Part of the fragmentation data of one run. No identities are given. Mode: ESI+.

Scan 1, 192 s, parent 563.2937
#peak_mz  RelativeIntensity [%]
536.262  100.0
535.764  82.2
520.534  43.3
458.211  50.0
457.709  58.9
435.504  41.1
375.953  42.2
357.766  36.7
325.109  36.7
303.084  36.7
287.093  44.4
206.120  48.9
104.009  50.0
85.031  36.7

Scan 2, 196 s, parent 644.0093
#peak_mz  RelativeIntensity [%]
644.014  100.0
641.362  14.8
525.663  9.1
518.240  9.1
514.789  12.0
505.025  9.1
457.166  8.8
315.999  8.5
303.169  8.5
285.065  8.5
279.005  12.3
247.010  8.5
177.056  17.0
163.109  8.5

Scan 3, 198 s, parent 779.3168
#peak_mz  RelativeIntensity [%]
639.161  8.2
603.212  7.0
537.093  5.9
467.230  8.2
466.198  30.6
465.200  100.0
465.152  11.1
461.164  5.8
437.067  7.0
407.042  5.4
327.119  6.5
300.970  5.6
136.922  5.2
121.011  5.6

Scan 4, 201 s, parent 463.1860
#peak_mz  RelativeIntensity [%]
463.186  100.0
448.167  7.3
344.060  6.3
337.284  6.5
284.932  6.1
283.147  6.1
279.087  6.7
225.132  6.9
197.110  7.3
189.078  7.9
179.075  5.9
149.061  5.9
137.089  6.3
80.949  6.3

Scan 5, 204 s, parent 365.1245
#peak_mz  RelativeIntensity [%]
357.240  54.9
341.082  64.7
337.215  78.4
337.080  66.6
298.970  49.0
291.154  52.9
266.081  54.9
247.035  49.0
243.101  100.0
215.135  80.4
182.023  47.0
167.074  51.0
122.026  52.9
116.003  54.9

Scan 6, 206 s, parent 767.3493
#peak_mz  RelativeIntensity [%]
767.352  87.9
765.368  19.2
719.506  12.4
616.306  12.7
584.282  13.0
520.211  26.6
519.197  100.0
501.179  12.7
388.855  13.9
385.180  14.8
357.155  10.9
343.165  11.8
285.157  10.9
285.067  14.2

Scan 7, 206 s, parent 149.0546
#peak_mz  RelativeIntensity [%]
134.013  15.8
133.037  17.5
132.002  22.5
130.086  17.5
122.065  16.7
111.945  23.3
106.040  29.2
105.034  100.0
93.070  17.5

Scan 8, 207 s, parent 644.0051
#peak_mz  RelativeIntensity [%]
644.013  100.0
603.056  9.9
602.023  10.9
531.685  11.5
512.900  7.7
461.171  8.3
354.066  8.0
330.113  7.5
327.166  8.3
286.154  8.8
229.231  8.5
206.083  8.0
131.051  7.5
103.051  8.0

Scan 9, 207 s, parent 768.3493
#peak_mz  RelativeIntensity [%]
678.066  8.0
656.190  8.0
636.784  7.7
610.969  8.5
580.133  8.3
523.550  10.1
520.205  20.0
519.195  100.0
484.766  8.0
410.151  7.7
343.159  11.2
307.143  7.7
209.078  8.0
160.988  10.7

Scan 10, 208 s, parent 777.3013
#peak_mz  RelativeIntensity [%]
756.977  6.7
702.015  9.1
639.762  6.9
624.700  6.7
621.189  6.1
609.988  6.3
582.302  6.1
573.393  6.3
504.798  11.7
464.188  29.1
463.183  100.0
424.477  5.9
422.875  6.3
397.088  6.7

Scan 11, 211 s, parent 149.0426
#peak_mz  RelativeIntensity [%]
139.974  27.1
132.009  32.9
130.050  27.1
118.911  21.2
105.033  100.0
104.993  37.6
97.007  28.2

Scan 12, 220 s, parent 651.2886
#peak_mz  RelativeIntensity [%]
651.290  17.2
621.288  9.3
385.137  6.6
367.117  18.0
339.115  11.8
338.109  42.9
338.067  5.6
337.105  100.0
337.064  12.7
335.096  19.6
326.077  4.7
303.064  4.8
267.161  4.8
140.067  4.9

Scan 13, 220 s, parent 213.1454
#peak_mz  RelativeIntensity [%]
195.130  100.0
176.073  60.0
140.109  70.0
107.049  93.3
84.963  70.0
81.071  60.0

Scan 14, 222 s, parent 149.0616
#peak_mz  RelativeIntensity [%]
149.060  100.0
124.062  9.0
122.017  5.9
121.072  4.0
105.035  38.5
97.992  8.3
91.056  8.1

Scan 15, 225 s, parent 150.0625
#peak_mz  RelativeIntensity [%]
150.062  100.0
140.023  66.7
132.970  45.2
131.985  61.9
99.001  47.6
95.046  64.3
77.041  40.5

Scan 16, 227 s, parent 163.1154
#peak_mz  RelativeIntensity [%]
163.111  75.4
160.073  45.6
149.067  100.0
146.026  29.8
140.975  56.1
139.984  61.4
128.047  49.1
124.088  68.4
95.011  57.9
94.985  28.1
93.034  35.1
91.055  31.6
84.962  38.6

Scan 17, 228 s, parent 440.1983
#peak_mz  RelativeIntensity [%]
438.160  8.9
343.266  7.9
339.214  7.1
311.028  7.1
276.120  7.9
234.925  7.3
177.056  100.0
161.007  11.5
146.037  12.0
134.026  7.3
128.109  10.2
121.061  6.8
120.082  6.8
116.964  7.3

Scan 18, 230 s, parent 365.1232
#peak_mz  RelativeIntensity [%]
363.195  96.4
292.096  92.8
242.075  89.2
235.023  96.4
232.138  85.7
196.025  100.0
193.084  100.0
165.081  92.8
164.068  89.2
136.936  92.8
123.081  100.0
116.072  96.4
115.053  96.4
88.039  85.7

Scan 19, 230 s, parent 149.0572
#peak_mz  RelativeIntensity [%]
149.060  100.0
133.994  6.3
106.038  3.7
105.034  15.1
90.947  3.7

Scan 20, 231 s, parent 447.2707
#peak_mz  RelativeIntensity [%]
445.225  55.7
407.063  100.0
406.050  55.7
364.060  40.0
361.195  42.8
352.717  48.5
339.217  41.4
305.009  42.8
289.204  40.0
238.041  37.1
222.941  37.1
204.879  44.3
185.055  37.1
168.065  37.1

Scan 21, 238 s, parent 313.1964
#peak_mz  RelativeIntensity [%]
313.199  35.3
299.138  2.9
295.178  3.3
287.149  3.2
257.108  3.4
255.115  3.4
211.104  3.1
194.108  3.4
179.011  3.7
167.071  3.5
150.065  6.0
149.059  100.0
105.034  5.8
86.099  5.5

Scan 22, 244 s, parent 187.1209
#peak_mz  RelativeIntensity [%]
187.120  100.0
177.054  9.6
177.009  8.9
171.105  10.2
170.078  7.3
166.981  7.7
163.064  7.3
143.995  9.6
141.964  8.6
120.982  8.3
113.965  7.3
107.956  8.9
84.996  10.9
84.951  7.3

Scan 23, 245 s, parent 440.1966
#peak_mz  RelativeIntensity [%]
351.084  13.2
339.146  12.0
326.113  10.2
325.106  29.0
315.750  9.3
291.133  9.0
265.155  9.8
265.056  9.3
191.078  10.2
178.058  11.2
177.054  100.0
159.004  9.3
145.027  22.9
109.103  9.5

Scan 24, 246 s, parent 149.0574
#peak_mz  RelativeIntensity [%]
149.061  100.0
138.020  7.8
105.034  34.6
90.976  5.6

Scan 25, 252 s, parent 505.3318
#peak_mz  RelativeIntensity [%]
505.335  100.0
434.756  9.5
420.033  11.4
384.099  8.8
382.007  9.5
357.106  10.5
356.104  10.5
349.026  14.7
317.099  9.1
281.913  8.8
266.990  9.1
225.900  8.5
220.105  9.5
169.133  10.1

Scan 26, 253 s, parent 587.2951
#peak_mz  RelativeIntensity [%]
585.303  7.9
466.230  12.9
465.222  18.2
464.211  10.5
463.208  8.8
462.204  10.9
346.190  18.2
344.178  8.5
343.166  100.0
333.179  10.3
331.166  7.4
297.120  6.7
211.124  6.8
204.790  6.9

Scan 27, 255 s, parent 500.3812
#peak_mz  RelativeIntensity [%]
483.350  78.4
467.102  34.1
466.195  34.1
423.023  45.5
403.022  33.0
402.367  33.0
374.139  42.0
286.943  33.0
233.176  81.8
227.180  39.8
176.149  42.0
175.134  100.0
156.989  33.0
117.093  79.5

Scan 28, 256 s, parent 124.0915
#peak_mz  RelativeIntensity [%]
112.028  81.8
101.949  72.7
99.949  100.0
84.962  57.6
83.058  97.0
80.049  63.6

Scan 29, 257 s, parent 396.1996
#peak_mz  RelativeIntensity [%]
396.199  17.2
384.156  7.0
323.986  7.8
290.157  26.4
289.158  100.0
273.272  7.4
230.138  11.5
229.130  21.5
214.107  8.0
184.097  11.0
152.069  17.0
141.054  5.9
108.054  6.5
107.049  30.1

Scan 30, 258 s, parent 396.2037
#peak_mz  RelativeIntensity [%]
396.199  11.2
387.018  8.7
366.666  10.1
338.119  7.9
337.107  18.8
299.946  10.1
295.896  8.1
290.130  12.4
289.158  100.0
229.136  26.1
174.039  12.9
170.952  9.8
166.082  8.7
107.048  36.0

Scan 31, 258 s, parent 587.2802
#peak_mz  RelativeIntensity [%]
587.285  30.0
585.264  14.4
465.225  12.8
464.216  28.6
463.201  11.9
462.200  19.4
406.212  8.7
404.190  9.2
346.195  21.7
344.173  24.2
343.165  100.0
333.199  8.5
225.140  8.7
180.102  9.2

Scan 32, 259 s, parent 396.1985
#peak_mz  RelativeIntensity [%]
396.203  21.1
394.200  11.6
314.030  10.3
299.130  9.2
290.195  10.6
290.156  28.8
289.155  100.0
289.070  8.7
271.157  10.6
251.833  10.8
229.132  14.2
201.141  10.3
108.076  9.5
107.050  41.4

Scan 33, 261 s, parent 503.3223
#peak_mz  RelativeIntensity [%]
503.320  100.0
501.016  7.4
494.158  9.9
492.922  7.7
425.096  8.1
407.079  11.8
403.067  7.4
399.007  9.9
388.966  8.7
361.914  7.7
317.814  8.1
234.182  12.7
181.087  11.1
137.010  7.4

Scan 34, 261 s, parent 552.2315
#peak_mz  RelativeIntensity [%]
530.218  44.8
529.214  100.0
515.131  12.2
511.202  41.2
504.122  10.4
493.196  41.8
431.241  38.0
414.239  26.7
413.233  43.9
395.215  20.2
377.212  13.1
313.154  10.1
297.002  13.4
137.106  12.8

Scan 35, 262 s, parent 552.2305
#peak_mz  RelativeIntensity [%]
529.214  100.0
512.201  9.8
493.194  22.6
469.034  8.8
449.252  11.2
432.255  12.4
431.253  22.8
429.238  8.4
416.976  8.6
414.235  13.8
413.229  9.2
395.231  19.0
201.170  8.2
175.150  8.8

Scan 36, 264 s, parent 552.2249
#peak_mz  RelativeIntensity [%]
531.201  8.1
530.220  23.4
529.299  6.3
529.214  100.0
512.198  7.8
511.215  12.5
494.189  9.9
493.195  16.5
431.247  10.1
414.251  7.0
413.236  24.2
413.202  5.5
395.219  8.1
163.148  6.3

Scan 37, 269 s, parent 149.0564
#peak_mz  RelativeIntensity [%]
143.051  68.3
138.002  55.0
136.998  40.0
134.034  40.0
127.989  60.0
121.069  30.0
105.034  100.0
105.009  28.3
88.013  40.0
77.039  45.0

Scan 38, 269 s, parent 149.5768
#peak_mz  RelativeIntensity [%]
148.028  30.8
146.031  16.5
132.103  21.0
132.006  21.0
117.051  36.1
113.967  16.5
105.032  100.0

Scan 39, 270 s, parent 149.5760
#peak_mz  RelativeIntensity [%]
135.082  34.6
121.995  32.7
121.033  65.4
106.036  50.0
105.941  36.5
105.033  100.0
85.050  55.8

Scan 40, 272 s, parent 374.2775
#peak_mz  RelativeIntensity [%]
374.276  10.2
357.269  3.7
356.267  30.4
355.263  100.0
337.252  6.1
254.203  6.3
245.153  8.8
239.180  8.6
227.179  4.5
213.164  5.6
199.148  6.5
185.132  3.6
159.118  4.8
145.102  5.8

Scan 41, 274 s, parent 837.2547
#peak_mz  RelativeIntensity [%]
837.261  100.0
828.499  10.4
754.678  9.5
749.201  12.1
604.211  8.9
547.159  9.2
432.291  10.9
431.280  40.2
426.661  8.9
426.317  10.4
373.278  16.9
355.257  12.4
149.127  8.9
149.024  8.6

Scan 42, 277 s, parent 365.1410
#peak_mz  RelativeIntensity [%]
361.272  65.8
345.685  65.8
324.134  100.0
315.130  63.2
280.939  86.8
262.075  65.8
252.979  94.8
139.087  71.0
136.930  94.8
136.056  71.0
125.082  79.0
123.111  65.8
122.028  71.0
81.071  65.8

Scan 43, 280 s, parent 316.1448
#peak_mz  RelativeIntensity [%]
303.173  6.9
258.069  4.9
251.138  4.6
229.969  5.6
222.048  5.1
214.082  3.9
211.076  4.3
193.040  4.7
181.111  4.6
180.103  12.5
150.064  21.7
149.061  100.0
129.060  6.8
105.035  19.0

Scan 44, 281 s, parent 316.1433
#peak_mz  RelativeIntensity [%]
303.175  8.7
297.202  5.5
292.108  4.6
255.161  7.9
243.065  4.7
240.054  4.0
222.046  6.3
180.104  13.9
151.064  3.6
150.063  14.8
149.061  100.0
149.018  5.9
105.035  4.6
85.029  4.7

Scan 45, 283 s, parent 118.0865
#peak_mz  RelativeIntensity [%]
118.122  10.7
118.086  100.0
117.792  2.5
117.071  2.6

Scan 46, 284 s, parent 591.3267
#peak_mz  RelativeIntensity [%]
589.309  14.1
469.252  12.7
468.249  27.5
464.220  6.0
346.198  5.4
345.171  4.7
344.171  28.3
343.166  87.0
337.109  4.7
304.174  24.7
303.169  100.0
211.118  7.7
180.103  76.0
164.072  9.7

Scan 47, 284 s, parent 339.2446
#peak_mz  RelativeIntensity [%]
337.277  2.3
337.202  3.1
337.106  100.0
318.002  2.6
202.030  2.3
169.789  2.6
159.007  2.6

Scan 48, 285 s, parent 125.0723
#peak_mz  RelativeIntensity [%]
116.067  38.8
102.971  58.8
102.945  31.8
84.959  100.0
84.049  37.6

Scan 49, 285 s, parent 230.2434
#peak_mz  RelativeIntensity [%]
230.247  100.0
212.985  6.6
206.911  7.2
199.977  8.4
199.066  5.8
197.010  9.5
177.017  8.7
163.040  5.5
153.953  6.1
149.073  10.1
145.064  7.2
133.022  7.5
131.060  5.8
85.102  6.9

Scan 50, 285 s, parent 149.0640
#peak_mz  RelativeIntensity [%]
149.061  100.0
130.086  7.9
110.009  8.2
108.905  7.9
105.034  7.6

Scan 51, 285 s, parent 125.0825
#peak_mz  RelativeIntensity [%]
125.084  100.0
109.039  11.6
84.961  64.8

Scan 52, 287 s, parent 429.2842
#peak_mz  RelativeIntensity [%]
429.280  100.0
394.168  7.4
346.113  7.7
336.908  8.3
323.194  8.3
320.910  8.6
273.010  6.8
251.937  8.9
237.112  8.0
212.977  9.2
199.046  10.4
133.095  10.1
133.066  7.1
87.028  8.0

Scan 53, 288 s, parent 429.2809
#peak_mz  RelativeIntensity [%]
429.286  100.0
426.833  6.3
413.308  7.9
402.211  7.0
396.476  6.0
390.078  7.0
387.238  8.4
382.254  8.8
316.927  7.4
302.973  6.3
281.936  7.0
250.075  8.8
183.117  7.2
90.978  13.9

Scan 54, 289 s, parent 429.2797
#peak_mz  RelativeIntensity [%]
429.282  100.0
427.218  15.9
426.873  8.0
413.301  11.8
367.291  8.6
348.106  10.8
331.205  13.1
299.870  8.3
277.014  8.6
268.033  8.3
227.200  8.0
220.933  8.6
217.091  9.2
158.060  8.0

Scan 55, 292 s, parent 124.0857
#peak_mz  RelativeIntensity [%]
124.087  100.0
80.057  4.9

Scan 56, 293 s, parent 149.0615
#peak_mz  RelativeIntensity [%]
149.060  100.0
136.082  10.5
105.035  27.3
90.978  9.1

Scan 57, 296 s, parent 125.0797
#peak_mz  RelativeIntensity [%]
108.047  58.7
107.062  54.4
102.973  100.0
84.962  87.0
84.046  100.0
74.962  52.2

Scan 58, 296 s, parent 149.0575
#peak_mz  RelativeIntensity [%]
149.061  100.0
135.010  9.6
121.062  6.6
113.985  10.0
105.035  35.9
80.947  5.6

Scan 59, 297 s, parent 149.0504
#peak_mz  RelativeIntensity [%]
131.059  13.9
130.076  19.7
129.022  17.5
126.999  14.6
121.054  16.8
105.035  100.0
102.058  23.4

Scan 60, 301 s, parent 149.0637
#peak_mz  RelativeIntensity [%]
149.061  100.0
122.026  6.4
121.027  16.8
105.033  18.1

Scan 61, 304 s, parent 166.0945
#peak_mz  RelativeIntensity [%]
163.032  24.8
162.008  79.0
153.004  20.9
151.012  20.9
149.078  19.0
143.997  26.8
138.993  20.3
126.070  17.0
125.975  17.0
125.078  24.8
124.086  100.0
120.080  12.4
102.969  22.9
84.960  90.2

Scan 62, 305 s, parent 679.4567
#peak_mz  RelativeIntensity [%]
679.463  100.0
677.101  9.1
642.681  7.9
610.529  10.5
535.236  8.2
437.102  7.9
394.951  10.5
365.137  43.6
343.305  10.8
340.998  7.9
337.107  29.7
258.160  7.6
238.113  8.2
225.055  8.2

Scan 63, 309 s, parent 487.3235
#peak_mz  RelativeIntensity [%]
487.324  100.0
485.281  13.5
471.475  9.7
437.444  12.8
327.267  13.8
313.272  9.7
279.042  11.0
253.944  9.7
227.128  9.7
195.090  9.0
162.113  26.6
160.119  9.7
132.059  11.0
123.083  11.0

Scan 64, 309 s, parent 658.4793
#peak_mz  RelativeIntensity [%]
602.300  9.6
474.939  8.9
462.430  9.3
447.881  11.4
349.248  9.9
339.114  14.5
291.217  14.5
233.174  39.5
175.133  47.2
134.026  8.6
118.095  21.3
117.091  100.0
101.095  8.6
77.057  8.6

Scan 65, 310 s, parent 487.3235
#peak_mz  RelativeIntensity [%]
487.323  100.0
485.288  26.1
485.234  9.5
471.797  14.6
467.419  8.8
429.208  11.9
403.076  9.2
344.006  9.2
329.141  9.2
285.079  14.6
278.088  9.2
251.071  12.5
162.114  24.1
148.001  11.2

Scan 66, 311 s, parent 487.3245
#peak_mz  RelativeIntensity [%]
487.324  100.0
485.267  7.0
466.245  8.0
465.232  15.0
447.216  10.6
438.273  15.2
431.254  7.0
429.211  9.4
409.175  5.9
407.172  6.1
407.062  7.0
357.275  11.0
322.651  6.3
162.112  11.0

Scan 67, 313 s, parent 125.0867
#peak_mz  RelativeIntensity [%]
120.984  20.8
114.969  21.9
102.968  54.2
84.959  100.0
83.062  18.8

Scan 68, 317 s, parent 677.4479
#peak_mz  RelativeIntensity [%]
677.447  100.0
674.509  6.2
641.018  5.5
592.201  5.3
538.517  9.0
504.219  6.4
422.802  6.2
365.133  10.0
358.032  6.2
350.242  6.2
337.098  14.1
309.828  6.4
304.965  5.1
113.964  6.0

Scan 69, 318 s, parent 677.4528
#peak_mz  RelativeIntensity [%]
677.447  100.0
645.121  8.3
625.007  7.4
561.048  9.1
538.522  14.1
465.933  9.4
410.887  7.7
387.137  8.0
365.141  19.3
337.095  9.6
321.192  9.9
280.132  8.3
238.960  7.7
180.092  10.2

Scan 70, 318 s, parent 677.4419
#peak_mz  RelativeIntensity [%]
677.439  100.0
545.127  11.2
538.531  8.7
537.522  10.6
366.142  16.0
365.138  23.1
337.104  11.2
307.159  16.3
276.127  9.0
242.939  10.3
183.020  13.5
140.994  11.5
117.089  13.1
115.078  10.3

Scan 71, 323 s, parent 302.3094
#peak_mz  RelativeIntensity [%]
302.309  100.0
282.280  18.4
279.205  12.6
274.985  7.5
264.269  8.2
254.115  9.9
244.955  9.6
214.213  9.9
159.117  10.9
143.000  9.9
134.012  8.2
127.110  7.2
101.071  13.3
88.077  7.8

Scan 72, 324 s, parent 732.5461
#peak_mz  RelativeIntensity [%]
729.900  83.7
716.519  85.7
715.519  100.0
623.055  73.5
544.858  65.3
520.978  65.3
500.980  69.4
489.132  71.4
450.713  77.5
395.667  65.3
344.157  65.3
184.072  77.5
175.135  87.7
121.085  65.3

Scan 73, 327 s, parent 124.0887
#peak_mz  RelativeIntensity [%]
124.088  100.0
82.050  2.8

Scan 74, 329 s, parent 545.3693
#peak_mz  RelativeIntensity [%]
545.366  100.0
536.848  6.3
511.403  5.7
511.067  8.7
505.317  8.1
497.130  5.5
496.137  5.4
469.164  6.1
427.003  6.7
407.756  4.8
339.154  5.9
311.163  5.9
287.967  5.5
151.074  4.6

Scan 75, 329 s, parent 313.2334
#peak_mz  RelativeIntensity [%]
313.233  58.8
265.000  5.5
261.954  6.9
205.030  6.0
184.087  7.1
171.085  7.6
150.062  7.6
149.060  100.0
149.028  14.4
139.120  6.0
136.076  5.5
123.071  6.0
107.084  5.3
100.077  5.7

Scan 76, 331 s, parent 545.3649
#peak_mz  RelativeIntensity [%]
545.365  100.0
542.213  4.7
488.516  7.1
461.161  4.7
442.990  6.0
432.017  5.1
403.076  5.3
356.148  4.5
337.090  6.4
250.897  5.3
215.145  4.5
176.981  5.5
166.062  6.0
162.117  4.7

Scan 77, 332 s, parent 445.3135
#peak_mz  RelativeIntensity [%]
445.318  100.0
443.254  10.2
424.311  5.0
418.019  6.0
408.311  5.4
403.651  5.2
347.010  5.6
299.263  5.4
293.202  5.8
237.780  5.8
237.113  7.9
189.087  8.1
86.096  4.8
84.958  5.0

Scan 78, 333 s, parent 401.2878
#peak_mz  RelativeIntensity [%]
401.285  100.0
399.307  19.2
382.009  5.1
339.119  6.9
331.021  6.5
266.066  5.6
248.994  5.4
246.972  6.9
241.003  4.7
232.910  4.7
204.110  4.9
123.118  5.4
122.015  7.4
82.922  6.0

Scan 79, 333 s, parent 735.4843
#peak_mz  RelativeIntensity [%]
735.490  100.0
733.018  8.6
732.101  9.5
665.015  11.8
645.644  8.9
566.164  9.2
538.908  7.7
516.025  8.6
463.863  10.7
372.138  7.7
343.120  7.7
337.115  7.7
281.158  9.5
80.947  9.5

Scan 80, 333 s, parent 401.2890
#peak_mz  RelativeIntensity [%]
401.288  100.0
399.323  5.8
399.277  4.8
399.125  4.3
382.215  4.8
381.037  6.1
319.982  4.0
318.168  6.7
312.180  4.2
280.316  5.4
224.046  5.1
215.022  7.9
147.042  4.3
101.008  4.0

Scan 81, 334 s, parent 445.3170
#peak_mz  RelativeIntensity [%]
445.314  100.0
443.307  18.8
409.215  15.1
399.936  7.6
396.282  7.9
363.137  9.2
345.142  8.2
291.975  7.2
271.227  7.2
204.180  12.5
173.115  7.9
149.098  8.9
97.991  7.2
82.947  8.9

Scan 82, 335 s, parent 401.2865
#peak_mz  RelativeIntensity [%]
401.292  100.0
399.309  11.4
399.280  8.3
399.100  4.8
357.987  6.0
357.228  5.0
339.104  6.2
303.146  4.8
269.105  6.2
210.068  7.5
204.979  4.6
189.043  4.6
151.952  5.0
149.089  5.2

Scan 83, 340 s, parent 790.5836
#peak_mz  RelativeIntensity [%]
790.584  100.0
787.426  21.0
651.465  22.9
532.989  19.1
523.242  18.5
462.259  19.1
347.195  17.2
257.135  19.8
244.895  17.2
227.079  15.9
184.046  18.5
176.138  16.6
156.988  19.8
122.060  16.6

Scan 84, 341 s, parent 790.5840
#peak_mz  RelativeIntensity [%]
790.582  100.0
787.669  20.7
705.482  17.9
674.697  14.1
663.549  17.4
607.913  19.0
585.271  14.1
584.862  17.4
517.083  17.4
440.272  14.1
273.125  13.6
175.137  13.6
156.982  16.8
117.094  18.5

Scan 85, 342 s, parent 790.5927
#peak_mz  RelativeIntensity [%]
757.234  30.5
645.115  42.8
572.908  46.7
479.029  39.0
299.121  27.6
291.220  100.0
254.018  34.3
248.930  30.5
184.071  68.6
175.131  83.8
168.039  69.5
167.051  30.5
162.098  27.6
117.088  44.8

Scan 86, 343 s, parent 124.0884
#peak_mz  RelativeIntensity [%]
124.088  100.0
121.028  3.3
115.963  2.5
107.063  3.8
83.063  3.1

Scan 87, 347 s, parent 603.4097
#peak_mz  RelativeIntensity [%]
603.409  100.0
583.324  12.6
550.450  7.4
481.011  6.6
475.280  7.7
342.313  22.5
341.308  8.5
338.103  7.7
337.107  6.9
317.059  7.4
268.066  9.1
223.163  7.1
204.058  9.1
192.017  6.9

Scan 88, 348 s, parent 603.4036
#peak_mz  RelativeIntensity [%]
603.406  100.0
585.311  6.5
568.097  7.0
544.283  7.8
495.086  8.6
460.679  8.1
460.263  8.6
341.307  37.1
318.101  7.0
299.863  7.5
269.945  6.8
267.916  7.0
202.818  10.1
136.918  8.1

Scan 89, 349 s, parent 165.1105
#peak_mz  RelativeIntensity [%]
165.112  67.1
162.011  48.6
149.073  13.7
148.092  22.6
143.991  12.3
124.089  100.0
105.035  17.8
84.960  26.0

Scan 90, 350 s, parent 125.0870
#peak_mz  RelativeIntensity [%]
125.086  100.0
112.040  13.5
97.069  29.8
84.960  14.9
83.060  19.1
81.035  21.3

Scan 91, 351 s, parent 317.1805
#peak_mz  RelativeIntensity [%]
290.942  7.6
280.296  8.9
280.163  10.0
271.150  13.4
194.943  8.9
184.052  83.7
173.008  7.9
156.044  10.2
151.158  10.8
150.066  22.3
149.060  100.0
149.015  10.0
131.005  8.9
97.990  7.6

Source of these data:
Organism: Homo sapiens
Acquired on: impact
Time: day 18
Material: feces
Clinical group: healthy
Method: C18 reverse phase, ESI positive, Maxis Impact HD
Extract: ethanol-water (9:1)
Project: Malawi Legume Study
Accession: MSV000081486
